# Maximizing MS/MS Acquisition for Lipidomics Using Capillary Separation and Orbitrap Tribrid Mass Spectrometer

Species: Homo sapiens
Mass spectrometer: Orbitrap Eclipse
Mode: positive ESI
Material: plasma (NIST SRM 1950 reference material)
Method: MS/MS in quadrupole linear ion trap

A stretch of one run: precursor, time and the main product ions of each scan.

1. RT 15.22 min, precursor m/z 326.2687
strong (>30%): 284.276 183.077 165.018 121.042 95.030 88.976 85.048 71.021 58.929 56.960

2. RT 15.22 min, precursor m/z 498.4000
strong (>30%): 480.470 186.109 185.178 184.179 133.104 104.083 89.120
medium (5-30%): 177.150 105.097 85.055

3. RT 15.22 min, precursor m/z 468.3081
strong (>30%): 283.188 184.020 177.067 133.055
medium (5-30%): 239.171 195.149 104.095 85.066 71.068 57.002

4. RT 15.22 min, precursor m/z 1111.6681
strong (>30%): 533.308 483.309
medium (5-30%): 592.415 542.353 337.404 146.953 86.089
weak (<5%): 591.963 532.809 184.061

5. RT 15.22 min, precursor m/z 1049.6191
strong (>30%): 520.308 483.133 183.997
medium (5-30%): 990.268 542.085 530.474 471.497 471.155 146.981 86.006

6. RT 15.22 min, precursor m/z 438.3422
strong (>30%): 438.339 338.363 227.182
medium (5-30%): 421.396 298.278 184.027 133.062 104.111 89.076 71.069

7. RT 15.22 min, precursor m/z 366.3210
strong (>30%): 194.962 133.087 101.053 89.041 71.042 56.920
medium (5-30%): 348.353 151.098 83.029 80.976

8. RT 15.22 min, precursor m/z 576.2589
strong (>30%): 104.064
medium (5-30%): 522.238 519.156 395.247 339.143 316.108 284.101 274.040 184.064 86.093

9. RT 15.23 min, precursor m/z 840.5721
strong (>30%): 822.716 787.546 494.517 484.210 483.304 423.111 328.261 183.993 115.003 104.082

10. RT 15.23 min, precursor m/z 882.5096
strong (>30%): 542.253 499.202 483.281 184.102 104.101
medium (5-30%): 581.421 542.695 467.420 416.042 102.113

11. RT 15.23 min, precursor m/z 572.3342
strong (>30%): 291.238 183.967 132.985 89.031
medium (5-30%): 247.138 185.061 165.009 121.066 104.109 70.980

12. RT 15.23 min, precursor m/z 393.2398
strong (>30%): 169.058
medium (5-30%): 337.055 149.032 133.105 123.140 112.953 102.991 95.029 71.027 57.036

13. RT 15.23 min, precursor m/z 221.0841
strong (>30%): 148.962
medium (5-30%): 121.049 95.123 93.056 91.042 83.007 74.953 73.066 68.956 56.981

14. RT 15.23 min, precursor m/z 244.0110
strong (>30%): 189.069 163.103 144.998 135.162 121.155 119.021 109.117 99.040 95.108 54.977

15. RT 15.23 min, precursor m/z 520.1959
strong (>30%): 502.395 337.302 258.096 184.001 105.967 86.912
medium (5-30%): 443.305
weak (<5%): 240.183 199.141 96.028

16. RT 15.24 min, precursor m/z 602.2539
strong (>30%): 554.275 448.210 371.213 345.179 322.030 294.002 267.947 184.022 104.120 102.105

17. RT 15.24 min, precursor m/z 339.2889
strong (>30%): 321.354 283.135
medium (5-30%): 255.113 121.049 97.109 95.043 83.084 81.080 69.051 56.931

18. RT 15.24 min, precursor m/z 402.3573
strong (>30%): 283.288 225.054 98.999
medium (5-30%): 313.130 299.108 295.083 239.098 221.055 166.987 85.077

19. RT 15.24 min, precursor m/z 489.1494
strong (>30%): 411.093 122.990 105.029
medium (5-30%): 471.224 433.130 418.930 401.294 400.986 389.305 119.064

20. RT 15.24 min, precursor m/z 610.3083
strong (>30%): 543.349 484.241 356.093 355.097 104.106
medium (5-30%): 483.323 299.016 284.930 239.104 105.091

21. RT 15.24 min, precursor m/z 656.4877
strong (>30%): 639.385 600.257 544.255 242.228 119.138
medium (5-30%): 583.257 543.205 370.327 314.129 313.196

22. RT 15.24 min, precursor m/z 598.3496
strong (>30%): 543.165 313.185 184.048
medium (5-30%): 487.169 369.135 298.351 283.065 185.033 83.045
weak (<5%): 86.070

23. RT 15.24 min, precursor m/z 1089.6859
strong (>30%): 184.019 104.076
medium (5-30%): 572.365 571.434 570.383 522.299 520.331 483.295 105.080 86.121

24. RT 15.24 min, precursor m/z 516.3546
strong (>30%): 457.209 104.119
medium (5-30%): 315.224 247.178 184.064 146.937 121.060 102.966 102.045 86.083

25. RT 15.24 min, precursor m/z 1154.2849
strong (>30%): 1015.554 635.228 483.439 262.188 202.973 146.999 104.141
medium (5-30%): 753.315 542.160 532.229

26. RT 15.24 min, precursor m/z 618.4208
strong (>30%): 291.331 184.100 73.008
medium (5-30%): 247.149 242.250 133.169 121.122 104.095 89.068 70.974

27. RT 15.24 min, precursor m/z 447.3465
strong (>30%): 149.994 149.065 133.059 121.042 104.100 84.986 71.020
medium (5-30%): 362.218 177.074 91.093

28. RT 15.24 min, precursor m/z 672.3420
strong (>30%): 655.277 599.300 543.192 184.079 167.928
medium (5-30%): 637.309 369.143 313.134 150.921 133.058

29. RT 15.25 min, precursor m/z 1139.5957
strong (>30%): 520.386 184.080
medium (5-30%): 570.332 561.382 542.306 502.461 502.073 483.330 483.012 124.891

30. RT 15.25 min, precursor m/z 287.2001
strong (>30%): 269.210 181.021 180.015 111.097 99.044 69.002
medium (5-30%): 227.111 175.008 83.014 57.050
